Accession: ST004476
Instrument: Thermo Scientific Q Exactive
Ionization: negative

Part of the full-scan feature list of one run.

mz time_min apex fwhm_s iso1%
218.876 1.83 7.9e4 11 -
114.926 1.83 7.1e4 16 -
595.541 1.83 7.0e4 9 -
117.004 1.83 6.9e4 48 -
220.873 1.83 5.1e4 11 -
346.260 1.84 2.2e5 9 -
182.989 1.84 9.5e4 63 -
246.892 1.84 7.6e4 6 -
242.920 1.84 6.5e4 10 -
114.013 1.84 4.8e4 17 -
118.918 1.85 2.3e5 14 -
390.294 1.85 1.8e5 12 -
119.061 1.85 6.0e4 16 -
186.103 1.85 5.8e4 19 -
187.861 1.85 5.5e4 10 -
198.914 1.85 4.7e4 6 -
147.023 1.85 4.4e4 11 -
117.046 1.86 8.5e4 15 -
169.021 1.86 7.1e4 5 -
148.970 1.86 6.7e4 36 -
107.994 1.86 5.7e4 56 -
94.005 1.86 5.1e4 25 -
147.093 1.87 8.6e4 13 -
89.926 1.87 6.9e4 9 -
136.017 1.87 6.5e4 12 -
195.077 1.87 5.6e4 9 -
326.208 1.87 5.1e4 9 -
197.061 1.87 4.6e4 9 -
81.046 1.87 4.5e4 8 -
231.943 1.88 4.5e5 8 -
246.895 1.88 4.4e5 6 -
233.155 1.88 4.2e5 13 16
279.233 1.88 4.0e5 6 22
249.892 1.88 3.5e5 5 -
225.926 1.88 2.9e5 9 -
215.051 1.88 2.6e5 11 19
108.046 1.88 2.5e5 13 -
316.921 1.88 2.2e5 9 -
247.899 1.88 2.0e5 6 -
146.025 1.88 1.8e5 13 -
82.041 1.88 1.7e5 21 -
214.880 1.88 1.7e5 6 -
72.009 1.88 1.6e5 53 -
199.902 1.88 1.6e5 6 -
396.348 1.88 1.5e5 8 -
339.200 1.88 1.3e5 10 -
367.358 1.88 1.1e5 6 -
289.087 1.88 1.1e5 10 -
265.148 1.88 1.1e5 9 -
162.940 1.88 1.0e5 8 -
91.030 1.88 1.0e5 10 -
198.904 1.88 9.9e4 5 -
247.181 1.88 8.0e4 8 -
381.374 1.88 7.6e4 6 -
132.057 1.88 7.5e4 7 -
145.041 1.88 7.5e4 8 -
286.202 1.88 6.9e4 8 -
262.828 1.88 6.9e4 9 -
474.041 1.88 6.6e4 5 -
418.326 1.88 6.5e4 9 -
305.160 1.88 6.2e4 8 -
207.139 1.88 6.1e4 12 -
180.066 1.88 5.8e4 16 -
116.025 1.88 5.7e4 22 -
337.311 1.88 5.6e4 4 -
218.877 1.88 5.5e4 9 -
395.389 1.88 5.4e4 5 -
216.877 1.88 5.0e4 6 -
147.963 1.88 4.3e4 35 -
197.906 1.89 4.4e5 6 -
150.002 1.89 4.2e5 13 -
236.005 1.89 3.8e5 6 -
241.899 1.89 3.8e5 5 -
183.037 1.89 3.5e5 5 -
250.145 1.89 3.2e5 25 18
539.504 1.89 3.1e5 2 -
304.086 1.89 2.9e5 6 -
135.045 1.89 2.8e5 38 -
311.295 1.89 2.7e5 5 -
301.217 1.89 2.6e5 8 21
87.045 1.89 2.2e5 50 -
297.153 1.89 2.1e5 9 -
365.267 1.89 1.9e5 3 -
233.030 1.89 1.6e5 9 -
307.077 1.89 1.6e5 8 -
165.021 1.89 1.6e5 71 -
266.187 1.89 1.6e5 13 -
223.028 1.89 1.5e5 12 -
172.040 1.89 1.3e5 8 -
295.264 1.89 1.3e5 3 -
339.327 1.89 1.3e5 3 -
178.087 1.89 1.2e5 5 -
329.270 1.89 1.1e5 3 -
288.007 1.89 1.1e5 12 -
352.213 1.89 1.0e5 10 -
567.535 1.89 1.0e5 2 -
113.061 1.89 1.0e5 12 -
389.063 1.89 1.0e5 6 -
158.072 1.89 8.8e4 16 -
166.994 1.89 8.7e4 93 -
97.041 1.89 7.5e4 6 -
254.176 1.89 7.2e4 11 -
290.070 1.89 7.0e4 3 -
135.945 1.89 6.9e4 8 -
225.045 1.89 6.8e4 9 -
325.311 1.89 6.6e4 5 -
194.082 1.89 6.5e4 9 -
188.083 1.89 6.3e4 10 -
246.018 1.89 6.2e4 6 -
353.342 1.89 5.4e4 5 -
190.016 1.89 5.3e4 33 -
106.919 1.89 4.5e4 4 -
103.920 1.89 4.2e4 5 -
139.023 1.89 4.2e4 3 -
267.090 1.90 3.8e5 3 -
253.217 1.90 3.5e5 3 17
337.236 1.90 3.5e5 3 -
263.045 1.90 3.3e5 5 -
239.129 1.90 2.9e5 10 -
511.473 1.90 2.5e5 2 -
357.149 1.90 1.4e5 4 -
93.035 1.90 1.4e5 11 -
85.029 1.90 1.3e5 52 -
301.238 1.90 1.3e5 3 -
177.040 1.90 1.2e5 6 -
450.230 1.90 1.2e5 2 -
205.035 1.90 9.8e4 3 -
151.043 1.90 8.1e4 11 -
225.008 1.90 7.7e4 8 -
277.144 1.90 7.7e4 6 -
133.077 1.90 7.6e4 21 -
267.233 1.90 7.4e4 2 -
240.059 1.90 7.1e4 13 -
193.090 1.90 6.4e4 3 -
239.092 1.90 6.3e4 11 -
329.183 1.90 6.3e4 7 -
341.269 1.90 5.7e4 3 -
213.186 1.91 3.9e5 3 -
241.073 1.91 3.1e5 2 -
191.108 1.91 2.3e5 11 -
215.015 1.91 1.6e5 3 -
249.149 1.91 1.5e5 4 -
295.228 1.91 1.3e5 3 -
123.056 1.91 1.2e5 6 -
557.320 1.91 1.2e5 3 -
195.139 1.91 1.1e5 6 -
188.035 1.91 1.0e5 5 -
153.982 1.91 8.6e4 8 -
287.223 1.91 8.3e4 2 -
369.301 1.91 7.5e4 3 -
180.033 1.91 6.3e4 3 -
184.098 1.91 6.1e4 3 -
113.036 1.91 6.0e4 11 -
154.992 1.91 5.7e4 3 -
295.155 1.91 5.3e4 8 -
138.056 1.91 5.2e4 5 -
285.134 1.91 4.6e4 6 -
223.134 1.91 4.6e4 9 -
213.150 1.92 4.5e5 3 -
117.024 1.92 4.3e5 3 -
171.103 1.92 4.0e5 9 -
227.165 1.92 3.7e5 3 -
163.076 1.92 3.4e5 3 -
101.061 1.92 3.3e5 49 -
185.155 1.92 3.2e5 3 -
181.062 1.92 3.2e5 2 -
295.609 1.92 3.0e5 2 30
452.278 1.92 3.0e5 2 -
480.309 1.92 3.0e5 2 26
299.259 1.92 3.0e5 3 -
236.105 1.92 2.9e5 2 -
159.103 1.92 2.8e5 4 -
221.155 1.92 2.7e5 3 -
129.092 1.92 2.6e5 11 -
144.045 1.92 2.6e5 4 -
626.346 1.92 2.6e5 3 -
209.155 1.92 2.6e5 2 -
210.150 1.92 2.4e5 2 -
269.139 1.92 2.3e5 3 -
244.138 1.92 2.3e5 2 23
241.181 1.92 2.1e5 3 -
173.118 1.92 2.0e5 3 -
356.103 1.92 2.0e5 2 -
524.278 1.92 1.9e5 2 -
121.041 1.92 1.9e5 4 -
196.910 1.92 1.8e5 3 -
270.171 1.92 1.7e5 3 -
241.145 1.92 1.7e5 3 -
309.171 1.92 1.6e5 2 -
171.066 1.92 1.6e5 4 -
185.118 1.92 1.6e5 4 -
215.165 1.92 1.6e5 2 -
75.002 1.92 1.5e5 2 -
155.108 1.92 1.5e5 2 -
182.046 1.92 1.5e5 3 -
187.134 1.92 1.5e5 3 -
311.223 1.92 1.5e5 3 -
187.097 1.92 1.4e5 5 -
149.061 1.92 1.4e5 4 -
234.150 1.92 1.4e5 3 -
201.113 1.92 1.3e5 4 -
285.207 1.92 1.3e5 3 -
201.150 1.92 1.2e5 2 -
467.156 1.92 1.2e5 2 -
313.238 1.92 1.2e5 3 -
283.228 1.92 1.2e5 2 -
215.129 1.92 1.2e5 2 -
229.144 1.92 1.1e5 2 -
192.049 1.92 1.1e5 3 -
204.124 1.92 1.1e5 2 -
177.092 1.92 1.0e5 4 -
243.196 1.92 9.4e4 3 -
125.036 1.92 9.4e4 5 -
259.118 1.92 9.1e4 5 -
273.134 1.92 9.1e4 3 -
263.052 1.92 9.0e4 2 -
149.024 1.92 8.8e4 5 -
179.071 1.92 8.7e4 3 -
555.272 1.92 8.4e4 2 -
257.176 1.92 8.4e4 2 -
225.150 1.92 7.7e4 5 -
188.075 1.92 7.5e4 3 -
279.160 1.92 7.5e4 2 -
165.056 1.92 7.2e4 8 -
141.092 1.92 7.0e4 5 -
197.082 1.92 6.6e4 5 -
257.139 1.92 6.5e4 3 -
231.124 1.92 6.5e4 2 -
180.030 1.92 6.1e4 12 -
215.092 1.92 6.0e4 13 -
167.108 1.92 5.9e4 3 -
195.066 1.92 5.9e4 5 -
90.010 1.92 5.5e4 78 -
189.113 1.92 5.4e4 4 -
243.123 1.92 4.6e4 4 -
97.066 1.92 4.6e4 25 -
145.087 1.93 3.8e5 2 -
126.936 1.93 3.7e5 3 -
115.077 1.93 3.6e5 49 -
211.098 1.93 3.1e5 2 -
128.933 1.93 2.7e5 2 -
168.103 1.93 2.6e5 3 -
500.278 1.93 2.3e5 2 -
333.091 1.93 2.2e5 3 -
164.035 1.93 1.7e5 3 -
124.052 1.93 1.7e5 5 -
200.075 1.93 1.3e5 2 -
401.241 1.93 1.0e5 3 -
167.071 1.93 8.8e4 5 -
175.097 1.93 8.1e4 3 -
84.033 1.93 7.1e4 2 -
349.086 1.93 6.8e4 2 -
183.066 1.93 5.1e4 7 -
154.087 1.93 4.6e4 9 -
158.939 1.94 1.3e5 4 -
157.961 1.94 9.6e4 2 -
201.077 1.94 6.3e4 5 -
155.963 1.95 2.0e5 4 -
118.918 1.95 4.6e4 16 -
329.233 1.96 1.0e5 7 -
99.926 1.96 5.9e4 40 -
210.876 1.96 4.8e4 3 -
164.928 1.96 4.3e4 3 -
599.261 1.96 4.3e4 8 -
179.035 1.97 1.3e5 8 -
288.619 1.97 1.3e5 5 29
287.612 1.97 7.7e4 6 -
118.994 1.98 1.4e5 9 -
140.964 1.98 1.1e5 9 -
85.974 1.98 5.7e4 4 -
339.145 1.98 5.0e4 4 -
114.936 1.99 9.3e4 40 -
237.077 1.99 6.6e4 5 -
143.915 1.99 6.4e4 38 -
524.299 1.99 5.7e4 4 -
105.955 1.99 5.2e4 9 -
116.935 1.99 4.7e4 37 -
136.991 1.99 4.2e4 14 -
159.030 2.00 1.6e5 7 -
132.868 2.00 6.0e4 7 -
97.029 2.00 6.0e4 23 -
119.077 2.01 1.6e5 11 -
84.028 2.01 5.7e4 40 -
92.025 2.03 4.7e4 45 -
599.320 2.04 1.5e5 5 27
314.946 2.04 1.4e5 44 -
119.077 2.05 1.5e5 5 -
141.071 2.05 1.1e5 5 -
133.051 2.05 5.2e4 22 -
235.974 2.05 4.2e4 40 -
619.289 2.06 1.9e5 7 34
85.004 2.06 5.1e4 37 -
102.056 2.06 4.7e4 43 -
264.823 2.07 9.0e4 7 -
226.761 2.07 8.3e4 10 -
167.035 2.07 6.1e4 23 -
224.763 2.08 4.1e5 9 -
167.851 2.08 3.8e5 12 -
163.896 2.08 3.4e5 8 -
165.894 2.08 3.3e5 7 -
201.025 2.08 2.4e5 43 -
220.767 2.08 2.1e5 10 -
262.828 2.08 2.1e5 4 -
260.830 2.08 2.1e5 7 -
174.992 2.08 1.6e5 36 -
171.848 2.08 1.5e5 13 -
301.683 2.08 7.0e4 6 -
303.681 2.08 6.5e4 6 -
279.759 2.08 6.2e4 5 -
143.912 2.08 5.1e4 7 -
318.974 2.08 4.8e4 32 -
305.679 2.08 4.5e4 5 -
296.617 2.08 4.4e4 15 -
141.914 2.09 4.9e4 8 -
192.067 2.12 1.9e5 9 -
218.006 2.12 6.9e4 43 -
319.953 2.12 6.3e4 31 -
225.099 2.12 6.0e4 10 -
137.083 2.13 8.5e4 10 -
228.160 2.13 8.1e4 33 -
135.956 2.13 5.9e4 32 -
232.975 2.13 4.5e4 40 -
100.986 2.13 4.4e4 31 -
165.041 2.14 9.8e4 32 -
99.020 2.14 4.5e4 45 -
106.025 2.14 4.4e4 3 -
158.989 2.15 5.4e4 43 -
102.028 2.15 5.2e4 19 -
316.979 2.16 1.1e5 33 -
176.817 2.17 1.6e5 21 -
209.045 2.17 1.3e5 8 -
140.963 2.17 1.2e5 10 -
145.971 2.17 7.5e4 32 -
180.812 2.17 4.6e4 19 -
299.006 2.17 4.2e4 32 -
99.006 2.19 2.9e5 34 -
101.981 2.20 1.6e5 33 -
249.956 2.20 8.1e4 31 -
132.982 2.20 7.9e4 34 -
178.815 2.21 2.1e5 21 -
141.071 2.21 1.2e5 14 -
292.923 2.21 5.4e4 26 -
271.936 2.21 4.6e4 30 -
256.995 2.22 7.3e4 32 -
105.955 2.22 5.2e4 4 -
180.813 2.22 4.9e4 16 -
530.279 2.23 2.2e5 7 30
108.022 2.23 8.0e4 14 -
237.950 2.24 1.0e5 32 -
225.994 2.24 6.6e4 30 -
160.044 2.24 4.8e4 10 -
223.020 2.25 2.1e5 35 -
162.960 2.25 1.1e5 32 -
240.925 2.25 9.0e4 30 -
119.077 2.26 1.5e5 3 -
141.071 2.26 1.1e5 4 -
106.025 2.26 5.0e4 3 -
147.963 2.26 4.8e4 33 -
146.908 2.28 1.5e5 16 -
90.971 2.28 9.0e4 32 -
142.996 2.28 9.0e4 33 -
244.897 2.28 8.9e4 32 -
148.970 2.28 8.2e4 37 -
172.040 2.29 1.3e5 14 -
181.009 2.30 2.4e5 33 -
207.945 2.30 1.6e5 30 -
122.025 2.30 1.1e5 48 -
188.939 2.30 7.4e4 32 -
178.051 2.31 9.6e4 12 -
144.965 2.31 6.8e4 2 -
180.941 2.31 5.9e4 33 -
270.942 2.31 5.2e4 30 -
246.981 2.32 8.4e4 32 -
147.946 2.33 1.9e5 32 -
183.037 2.33 6.9e4 36 -
105.955 2.33 6.0e4 11 -
228.932 2.33 5.7e4 30 -
184.025 2.33 4.3e4 27 -
119.077 2.34 1.7e5 8 -
252.930 2.34 1.4e5 30 -
106.024 2.34 5.9e4 26 -
176.984 2.34 5.7e4 33 -
462.286 2.34 5.7e4 7 -
177.967 2.34 5.0e4 31 -
273.917 2.34 5.0e4 30 -
231.943 2.35 1.3e5 29 -
398.982 2.35 4.5e4 30 -
148.906 2.36 5.6e4 21 -
149.945 2.37 9.1e4 23 -
172.098 2.37 8.6e4 25 -
103.957 2.37 6.6e4 22 -
204.970 2.38 1.3e5 32 -
190.036 2.38 1.2e5 20 -
140.035 2.38 5.0e4 42 -
231.062 2.39 2.9e5 14 9
118.994 2.39 1.6e5 11 -
140.964 2.39 1.1e5 11 -
183.984 2.39 9.5e4 31 -
316.921 2.39 6.0e4 26 -
236.005 2.40 4.5e5 21 -
